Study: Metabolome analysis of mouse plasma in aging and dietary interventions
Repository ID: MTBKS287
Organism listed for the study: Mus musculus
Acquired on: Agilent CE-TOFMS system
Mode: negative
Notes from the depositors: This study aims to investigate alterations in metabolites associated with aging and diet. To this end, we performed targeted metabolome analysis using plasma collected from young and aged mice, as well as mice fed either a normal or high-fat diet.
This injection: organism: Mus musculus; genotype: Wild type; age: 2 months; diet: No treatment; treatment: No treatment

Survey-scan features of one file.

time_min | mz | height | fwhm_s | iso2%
22.64 | 92.133 | 8.2e3 | 5 | -
22.64 | 60.646 | 3.5e3 | 5 | -
22.64 | 58.541 | 3.3e3 | 6 | -
22.64 | 696.026 | 1.4e3 | 19 | -
22.67 | 60.093 | 1.1e4 | 28 | -
22.70 | 134.044 | 2.4e3 | 22 | -
22.70 | 118.186 | 2.3e3 | 11 | -
22.70 | 118.812 | 1.9e3 | 4 | -
22.71 | 118.927 | 2.1e3 | 3 | -
22.71 | 118.882 | 1.8e3 | 9 | -
22.72 | 60.148 | 7.5e3 | 5 | -
22.72 | 121.477 | 2.1e3 | 5 | -
22.73 | 120.243 | 6.6e3 | 10 | -
22.73 | 58.687 | 4.4e3 | 3 | -
22.73 | 92.213 | 3.2e3 | 6 | -
22.74 | 60.754 | 3.1e3 | 7 | -
22.74 | 61.482 | 1.9e3 | 5 | -
22.75 | 59.979 | 1.3e4 | 11 | -
22.75 | 60.184 | 7.2e3 | 27 | -
22.75 | 61.336 | 2.1e3 | 5 | -
22.75 | 61.682 | 1.7e3 | 5 | -
22.76 | 60.207 | 6.7e3 | 7 | -
22.76 | 118.388 | 2.2e3 | 4 | -
22.76 | 61.427 | 2.0e3 | 5 | -
22.77 | 61.309 | 2.2e3 | 6 | -
22.77 | 96.970 | 1.5e3 | 13 | -
22.77 | 121.933 | 1.5e3 | 4 | -
22.79 | 60.836 | 3.0e3 | 5 | -
22.79 | 61.454 | 1.9e3 | 5 | -
22.80 | 59.983 | 1.4e4 | 27 | -
22.80 | 92.191 | 3.8e3 | 45 | -
22.80 | 61.163 | 2.5e3 | 5 | -
22.80 | 118.603 | 1.8e3 | 5 | -
22.81 | 59.950 | 7.8e3 | 6 | -
22.81 | 75.980 | 2.1e3 | 73 | -
22.81 | 123.990 | 2.0e3 | 15 | -
22.83 | 121.279 | 2.4e3 | 7 | -
22.85 | 58.847 | 4.2e3 | 7 | -
22.86 | 58.905 | 4.4e3 | 5 | -
22.86 | 92.425 | 2.1e3 | 5 | -
22.86 | 121.714 | 1.7e3 | 5 | -
22.87 | 123.994 | 2.0e3 | 11 | -
22.89 | 60.464 | 4.4e3 | 4 | -
22.90 | 120.243 | 6.4e3 | 4 | -
22.91 | 58.607 | 3.6e3 | 5 | -
22.91 | 121.176 | 2.6e3 | 6 | -
22.91 | 60.963 | 2.6e3 | 11 | -
22.92 | 60.311 | 5.6e3 | 4 | -
22.92 | 62.032 | 2.3e3 | 5 | -
22.92 | 123.990 | 1.9e3 | 5 | -
22.93 | 61.669 | 1.7e3 | 3 | -
22.94 | 92.162 | 7.5e3 | 7 | -
22.94 | 60.940 | 2.7e3 | 7 | -
22.96 | 77.997 | 2.8e3 | 61 | -
22.97 | 60.827 | 3.0e3 | 5 | -
22.97 | 155.004 | 1.5e3 | 43 | -
22.99 | 121.496 | 2.0e3 | 9 | -
22.99 | 121.728 | 1.6e3 | 5 | -
23.01 | 61.277 | 2.4e3 | 5 | -
23.01 | 77.023 | 1.8e3 | 13 | -
23.02 | 120.243 | 6.5e3 | 8 | -
23.02 | 94.015 | 4.0e3 | 350 | -
23.04 | 60.782 | 3.0e3 | 6 | -
23.04 | 106.022 | 1.8e3 | 17 | -
23.04 | 121.882 | 1.5e3 | 7 | -
23.05 | 60.121 | 9.2e3 | 22 | -
23.05 | 62.028 | 2.3e3 | 6 | -
23.05 | 137.048 | 1.6e3 | 23 | -
23.06 | 60.691 | 3.4e3 | 5 | -
23.06 | 61.090 | 3.2e3 | 5 | -
23.06 | 92.471 | 1.8e3 | 9 | -
23.07 | 61.436 | 2.0e3 | 4 | -
23.09 | 92.132 | 8.2e3 | 15 | -
23.09 | 60.618 | 3.6e3 | 3 | -
23.09 | 92.274 | 3.0e3 | 7 | -
23.09 | 92.526 | 1.5e3 | 5 | -
23.10 | 60.148 | 7.6e3 | 15 | -
23.12 | 120.422 | 4.7e3 | 3 | -
23.12 | 118.882 | 1.7e3 | 7 | -
23.12 | 73.030 | 1.5e3 | 46 | -
23.14 | 92.143 | 7.6e3 | 3 | -
23.15 | 60.184 | 7.1e3 | 13 | -
23.15 | 62.028 | 2.6e3 | 7 | -
23.15 | 118.464 | 2.0e3 | 3 | -
23.15 | 194.989 | 1.6e3 | 16 | -
23.16 | 59.715 | 1.3e4 | 9 | -
23.16 | 61.756 | 1.5e3 | 3 | -
23.18 | 60.130 | 9.2e3 | 13 | -
23.18 | 118.654 | 1.8e3 | 6 | -
23.19 | 58.847 | 4.3e3 | 5 | -
23.19 | 60.682 | 3.3e3 | 14 | -
23.19 | 61.136 | 2.7e3 | 6 | -
23.20 | 61.245 | 2.3e3 | 7 | -
23.21 | 119.924 | 7.8e3 | 5 | -
23.21 | 134.044 | 2.4e3 | 60 | -
23.22 | 58.972 | 4.5e3 | 7 | -
23.22 | 118.476 | 2.0e3 | 5 | -
23.23 | 58.550 | 3.0e3 | 9 | -
23.23 | 121.330 | 2.3e3 | 6 | -
23.24 | 60.203 | 6.7e3 | 5 | -
